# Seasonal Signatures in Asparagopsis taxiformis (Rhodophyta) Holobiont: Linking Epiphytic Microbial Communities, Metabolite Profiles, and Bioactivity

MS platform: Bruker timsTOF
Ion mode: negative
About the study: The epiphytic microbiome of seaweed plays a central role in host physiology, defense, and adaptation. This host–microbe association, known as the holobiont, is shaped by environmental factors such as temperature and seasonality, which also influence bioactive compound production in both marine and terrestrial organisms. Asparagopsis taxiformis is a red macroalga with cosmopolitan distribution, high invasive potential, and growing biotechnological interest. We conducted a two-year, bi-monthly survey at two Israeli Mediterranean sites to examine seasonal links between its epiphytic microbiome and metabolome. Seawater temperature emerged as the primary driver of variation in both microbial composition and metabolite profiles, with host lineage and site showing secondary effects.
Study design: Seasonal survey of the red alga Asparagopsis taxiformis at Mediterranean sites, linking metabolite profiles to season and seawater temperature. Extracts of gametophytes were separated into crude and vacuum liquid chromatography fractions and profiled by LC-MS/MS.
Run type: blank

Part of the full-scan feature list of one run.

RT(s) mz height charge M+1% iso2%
367 556.8018 2.1e3 - - -
368 209.1549 9.7e3 - - -
368 308.1872 2.7e3 - - -
370 270.9429 3.1e3 - - -
370 204.9709 2.5e3 - - -
370 523.8208 1.8e3 - - -
371 628.7709 1.8e3 - - -
372 277.1812 2.4e3 - - -
373 269.2128 2.2e3 - - -
374 206.1551 7.4e3 - - -
376 506.8325 6.2e3 - - -
377 314.1736 2.9e3 - - -
377 253.1445 2.7e3 - - -
378 235.1216 6.9e4 1 15 -
378 221.1548 4.3e4 1 17 -
378 292.1920 3.8e4 1 19 -
378 352.2127 6.1e3 - - -
378 220.1468 4.5e3 - - -
378 207.1391 4.4e3 - - -
378 328.1686 4.1e3 - - -
378 546.8252 2.8e3 - - -
378 522.8067 2.5e3 - - -
380 312.9145 1.1e4 - - -
380 718.7602 1.8e3 - - -
383 223.0285 3.7e3 - - -
383 290.1763 2.9e3 - - -
384 400.8684 2.2e4 - - -
384 376.9070 3.0e3 - - -
384 355.8737 1.8e3 - - -
384 523.8208 1.7e3 - - -
385 228.9321 2.2e4 - - -
385 416.8423 5.6e3 - - -
386 408.8558 2.5e3 - - -
387 310.8781 5.0e3 - - -
387 367.8830 4.4e3 - - -
387 310.9354 2.7e3 - - -
387 144.9652 1.8e3 - - -
389 440.8607 9.5e3 - - -
390 317.1770 2.0e3 - - -
391 277.1846 4.2e4 1 17 5
391 401.8705 2.2e3 - - -
391 423.1413 2.1e3 - - -
393 350.8707 5.7e3 - - -
395 334.8966 2.3e4 - - -
395 271.2283 3.5e3 - - -
397 474.8485 1.7e3 - - -
398 204.9134 5.0e3 - - -
399 188.9395 3.4e4 - - -
400 297.1535 1.0e4 1 20 -
401 265.1484 2.1e4 1 12 -
401 294.9042 1.9e4 - - -
401 473.2821 1.9e3 - - -
406 291.2004 3.4e4 1 18 7
406 612.7971 4.3e3 - - -
406 562.7999 1.8e3 - - -
406 331.1927 1.7e3 - - -
407 437.1570 1.8e3 - - -
409 122.9677 1.1e4 - - -
409 246.9428 2.5e3 - - -
409 384.8765 2.2e3 - - -
410 395.2443 3.3e3 - - -
411 166.9576 2.6e3 - - -
411 416.8996 2.4e3 - - -
411 368.8844 1.8e3 - - -
412 594.9637 7.4e3 - - -
414 311.1691 3.4e4 1 22 5
417 309.1747 9.7e3 - - -
420 305.2160 2.1e4 1 20 -
422 274.1816 2.0e4 1 19 -
422 140.9783 5.1e3 - - -
422 162.9602 5.0e3 - - -
423 199.1706 9.0e3 - - -
424 184.9682 2.0e3 - - -
425 353.2007 6.3e3 - - -
428 824.7249 2.2e3 - - -
430 325.1848 4.3e4 1 20 7
430 471.1414 2.2e3 - - -
430 359.2627 1.7e3 - - -
431 397.2262 3.1e3 - - -
433 293.1783 1.5e4 1 18 -
434 235.1344 2.7e3 - - -
435 319.2318 8.1e3 1 26 -
437 227.2021 9.8e3 1 14 -
440 299.2596 1.9e3 - - -
445 339.2002 3.6e4 1 22 5
445 225.1862 6.0e3 - - -
445 485.1564 1.8e3 - - -
448 653.3013 1.1e4 1 38 -
450 337.2056 6.6e3 - - -
450 449.3270 1.9e3 - - -
451 213.1861 4.3e3 - - -
457 381.2319 4.2e3 - - -
458 473.2826 2.8e4 1 31 -
461 297.2438 2.3e3 - - -
463 425.2578 2.5e3 - - -
464 321.2107 7.6e3 - - -
465 469.2848 1.7e3 - - -
467 392.8564 2.6e3 - - -
468 352.8633 3.8e3 - - -
470 263.1655 4.8e3 - - -
471 313.2750 3.9e3 - - -
472 253.2175 1.8e4 1 17 -
472 239.2020 1.3e4 1 17 -
474 233.1550 3.9e3 - - -
475 118.9519 3.4e3 - - -
478 205.1599 3.7e4 1 14 -
479 246.8984 4.3e3 - - -
479 286.8911 3.2e3 - - -
480 227.2019 1.1e5 1 15 -
484 241.2174 1.3e4 1 18 -
485 367.1649 1.8e3 - - -
488 250.1451 2.8e3 - - -
489 575.2042 2.1e3 - - -
491 180.9263 2.1e3 - - -
493 295.2644 6.7e3 1 27 -
493 429.2134 1.8e3 - - -
494 255.2331 2.6e3 - - -
497 205.1598 2.9e5 1 15 1
497 443.1415 3.2e3 1 45 -
500 253.2173 2.0e5 1 19 -
500 469.2389 4.7e3 - - -
500 535.2117 3.1e3 - - -
500 511.2507 2.2e3 - - -
500 345.2829 1.8e3 - - -
502 433.3324 2.6e3 - - -
504 457.3168 1.8e3 - - -
509 241.2174 1.4e5 1 16 -
512 487.2044 2.2e3 - - -
513 353.3060 3.9e4 1 24 -
515 430.2496 2.6e3 - - -
515 368.3614 1.8e3 - - -
516 343.2677 4.1e3 - - -
516 489.2684 4.0e3 1 38 -
516 433.3323 3.0e3 - - -
516 134.9732 2.6e3 - - -
516 527.1992 1.7e3 - - -
517 327.1795 2.6e3 - - -
519 429.2472 7.9e3 - - -
519 341.3060 3.9e3 - - -
522 279.2332 3.7e4 1 20 -
522 484.3060 1.1e4 - - -
522 672.2933 4.0e3 1 32 -
524 283.2648 1.5e4 - - -
524 496.2821 1.8e3 - - -
525 305.1976 5.5e4 1 23 9
525 367.3584 6.4e3 - - -
525 447.2563 1.9e3 - - -
527 351.2908 2.2e4 1 31 -
527 365.2187 1.8e3 - - -
528 267.2334 4.5e4 1 19 -
528 534.3031 8.7e3 - - -
528 481.3320 5.0e3 - - -
528 341.2702 4.5e3 - - -
530 476.2755 2.3e3 - - -
533 467.2308 6.3e3 1 43 -
533 977.6416 5.0e3 1 67 -
533 917.6197 3.5e3 1 53 -
535 640.3026 2.2e3 - - -
535 953.5961 2.2e3 - - -
537 369.2806 4.2e3 - - -
537 332.2911 2.0e3 - - -
537 425.1858 1.9e3 - - -
537 347.2991 1.9e3 - - -
539 255.2333 1.6e6 1 17 2
539 585.5282 3.7e4 1 42 12
539 295.2253 6.6e3 - - -
539 323.2205 6.1e3 - - -
539 337.2362 5.5e3 - - -
539 561.4383 3.4e3 - - -
539 411.2582 3.0e3 - - -
539 305.2494 2.3e3 - - -
539 523.2166 2.2e3 - - -
539 355.3222 2.0e3 - - -
542 525.2111 1.7e3 - - -
543 521.2200 2.6e3 - - -
545 313.0787 7.9e3 - - -
545 165.0410 3.2e3 - - -
545 387.2467 1.8e3 - - -
547 411.1696 2.0e3 - - -
552 281.2490 2.7e5 1 21 3
552 611.5442 7.6e3 1 58 -
552 465.2241 4.7e3 - - -
552 116.9725 2.6e3 - - -
552 626.2711 2.2e3 - - -
559 599.5438 5.1e3 1 47 -
560 269.2487 1.3e5 1 18 2
560 471.2726 2.1e3 - - -
562 768.5991 2.0e3 - - -
562 475.2529 1.9e3 - - -
562 489.1921 1.7e3 - - -
564 444.2443 2.8e4 - - -
564 454.2731 1.0e4 - - -
566 407.2655 1.6e5 1 29 10
566 445.2395 4.1e4 1 30 15
566 828.6202 2.0e3 - - -
567 467.2866 4.3e4 1 32 13
567 456.2733 3.0e3 - - -
567 626.2708 2.4e3 - - -
567 804.5749 2.1e3 1 59 -
569 443.2421 9.8e4 - - -
